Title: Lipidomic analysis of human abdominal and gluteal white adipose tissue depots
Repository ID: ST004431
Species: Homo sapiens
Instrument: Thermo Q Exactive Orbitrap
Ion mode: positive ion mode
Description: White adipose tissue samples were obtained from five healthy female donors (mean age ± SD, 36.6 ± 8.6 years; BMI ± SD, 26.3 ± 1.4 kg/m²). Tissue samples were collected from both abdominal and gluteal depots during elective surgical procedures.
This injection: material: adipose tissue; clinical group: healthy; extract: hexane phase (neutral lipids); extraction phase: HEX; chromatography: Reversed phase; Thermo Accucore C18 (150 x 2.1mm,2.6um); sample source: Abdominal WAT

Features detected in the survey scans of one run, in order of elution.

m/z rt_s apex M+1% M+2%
743.3933 637 4.4e5 - -
805.3858 637 2.5e5 - -
792.6056 637 2.4e5 - -
750.5233 637 2.2e5 - -
668.6201 637 2.0e5 - -
670.4110 637 2.0e5 - -
633.3998 637 1.9e5 - -
889.3955 637 1.8e5 - -
584.4735 637 1.6e5 - -
383.3161 637 1.3e5 - -
385.8737 637 1.3e5 - -
267.2324 637 9.3e4 - -
745.4922 640 1.1e6 60 -
1075.7125 640 5.6e5 56 -
662.9059 640 2.6e5 - -
780.5334 640 2.6e5 79 -
648.4286 640 2.1e5 - -
722.5005 643 3.9e5 - -
1045.6503 643 2.8e5 70 -
564.4998 645 8.2e5 - -
547.4729 645 6.8e5 44 -
317.8861 645 1.2e5 - -
469.3939 645 9.3e4 - -
582.5104 648 1.5e6 39 -
608.5262 648 1.4e6 38 -
344.2285 648 1.4e5 - -
681.9980 648 9.8e4 - -
511.4737 648 9.6e4 - -
285.3351 648 9.6e4 - -
587.4658 651 9.7e5 38 -
613.4815 651 7.3e5 59 -
300.8960 651 2.2e5 - -
629.4569 651 1.9e5 - -
527.4048 651 1.5e5 - -
358.8547 651 1.1e5 - -
356.9102 651 1.1e5 - -
656.5489 651 9.4e4 - -
426.8426 651 9.4e4 - -
395.2891 651 9.3e4 - -
284.8705 651 9.2e4 - -
486.3800 651 8.5e4 - -
289.2744 651 6.8e4 - -
522.5256 653 4.0e5 - -
533.4553 653 1.7e5 - -
307.8573 653 8.6e4 - -
544.4249 653 8.4e4 - -
522.3859 653 7.2e4 - -
305.9128 656 7.1e4 - -
363.2939 656 6.8e4 - -
1072.3099 659 4.5e5 105 109
550.2189 659 3.9e5 50 -
603.4612 659 1.9e5 - -
291.1957 659 1.1e5 - -
442.1260 659 8.8e4 - -
817.5736 659 8.3e4 - -
639.4974 662 1.1e6 40 -
598.5059 662 3.0e5 47 -
655.4718 662 2.0e5 - -
424.8979 662 1.2e5 - -
369.4293 662 1.2e5 - -
427.8475 662 8.0e4 - -
505.3538 662 7.5e4 - -
279.1807 662 7.3e4 - -
312.2258 662 6.8e4 - -
549.9190 664 1.2e5 - -
760.5853 664 1.0e5 - -
412.8541 664 8.7e4 - -
439.8172 664 8.3e4 - -
432.3330 664 7.6e4 - -
455.3142 664 6.7e4 - -
257.1001 664 6.6e4 - -
709.8262 664 6.4e4 - -
315.2730 664 5.7e4 - -
546.4562 667 4.1e5 - -
540.3945 667 2.1e5 - -
319.2850 667 9.1e4 - -
446.3487 667 8.3e4 - -
888.7663 667 7.8e4 - -
491.3765 667 7.7e4 - -
504.8611 667 7.7e4 - -
495.8351 667 7.6e4 - -
359.2056 667 7.5e4 - -
514.8778 667 6.1e4 - -
268.1994 670 9.0e4 - -
702.8650 670 8.9e4 - -
330.3373 670 8.8e4 - -
257.1369 670 7.1e4 - -
272.2226 670 6.1e4 - -
538.5207 672 8.2e5 44 -
560.5027 672 6.5e5 39 -
520.5103 672 2.7e5 - -
734.5708 672 1.0e5 - -
550.4179 672 1.0e5 - -
603.5398 672 8.6e4 - -
452.2349 672 7.6e4 - -
453.8627 672 7.0e4 - -
711.5979 672 6.2e4 - -
528.4264 675 8.4e4 - -
682.5633 675 8.0e4 - -
270.2797 675 6.4e4 - -
374.0641 675 6.4e4 - -
722.5947 675 6.3e4 - -
608.5266 678 9.3e5 41 -
613.4820 678 5.6e5 - -
624.5216 678 3.2e5 49 -
433.4054 678 2.5e5 - -
629.4778 678 1.8e5 - -
615.4883 678 1.0e5 - -
575.4666 678 9.1e4 - -
385.1548 678 7.8e4 - -
916.7986 678 6.5e4 - -
372.0669 678 6.3e4 - -
258.2072 680 6.2e4 - -
710.5939 683 1.6e5 - -
394.3024 683 1.4e5 - -
571.9321 683 1.3e5 - -
284.9109 683 6.6e4 - -
550.6300 686 9.5e4 - -
269.1754 686 6.5e4 - -
259.1912 686 5.5e4 - -
686.5580 688 1.8e5 47 -
430.3774 688 9.2e4 - -
391.1081 688 6.5e4 - -
658.5423 691 6.5e5 44 -
663.4971 691 3.8e5 - -
337.2358 691 7.6e4 - -
628.4994 691 7.6e4 - -
596.5276 694 2.3e5 - -
601.4824 694 1.9e5 - -
736.6102 694 1.2e5 - -
483.3426 694 1.1e5 - -
704.0106 694 8.0e4 - -
375.8449 694 6.9e4 - -
586.5059 696 1.7e5 - -
780.6719 696 5.9e4 - -
302.2334 696 5.6e4 - -
848.2740 699 7.6e5 83 69
362.2909 699 6.3e4 - -
860.5972 702 7.9e4 - -
458.3490 702 6.7e4 - -
575.4913 704 3.6e5 38 -
514.8778 704 7.1e4 - -
725.5217 704 7.0e4 - -
325.2379 704 6.0e4 - -
582.5947 707 1.3e6 43 9
568.5790 707 1.5e5 - -
372.1670 707 8.3e4 - -
527.9062 710 9.1e4 - -
479.2629 710 8.6e4 - -
328.3581 710 8.0e4 - -
325.2014 710 7.3e4 - -
282.2801 710 6.7e4 - -
371.2802 710 6.6e4 - -
765.6450 710 6.2e4 - -
259.9163 710 5.9e4 - -
456.1416 712 7.2e4 - -
746.5648 712 6.8e4 - -
670.5624 715 2.3e5 41 -
675.5180 715 1.3e5 - -
376.2703 715 6.7e4 - -
660.5577 718 7.4e5 48 -
634.5418 718 5.6e5 - -
665.5131 718 4.4e5 46 -
639.4974 718 3.7e5 - -
1146.3294 718 3.4e5 112 -
714.5903 718 1.2e5 - -
342.2281 718 7.7e4 - -
710.4744 720 7.0e5 51 -
631.4716 720 6.8e5 - -
623.3693 720 3.2e5 - -
285.2428 720 2.7e5 - -
676.5294 720 1.7e5 - -
476.3091 720 7.1e4 - -
342.8695 720 7.0e4 - -
312.2255 720 6.6e4 - -
272.2226 720 6.3e4 - -
341.2328 720 6.1e4 - -
605.4553 723 8.5e5 45 -
549.4887 723 3.2e5 37 -
311.2582 723 3.0e5 - -
657.4679 723 2.9e5 - -
674.4585 723 1.0e5 - -
722.5939 723 8.9e4 - -
702.4161 723 8.0e4 - -
888.7658 723 7.9e4 - -
315.2536 723 7.5e4 - -
647.3848 723 7.1e4 - -
363.2939 723 6.6e4 - -
558.5107 726 6.8e5 - -
633.4893 726 3.9e5 34 -
579.4416 726 3.5e5 - -
744.1710 726 3.3e5 74 55
696.5781 726 1.4e5 - -
523.4734 726 1.3e5 - -
702.5374 726 1.2e5 - -
317.1156 726 8.9e4 - -
696.6502 726 8.9e4 - -
299.2223 726 7.0e4 - -
436.3431 728 1.1e6 - -
384.2082 728 7.3e5 15 -
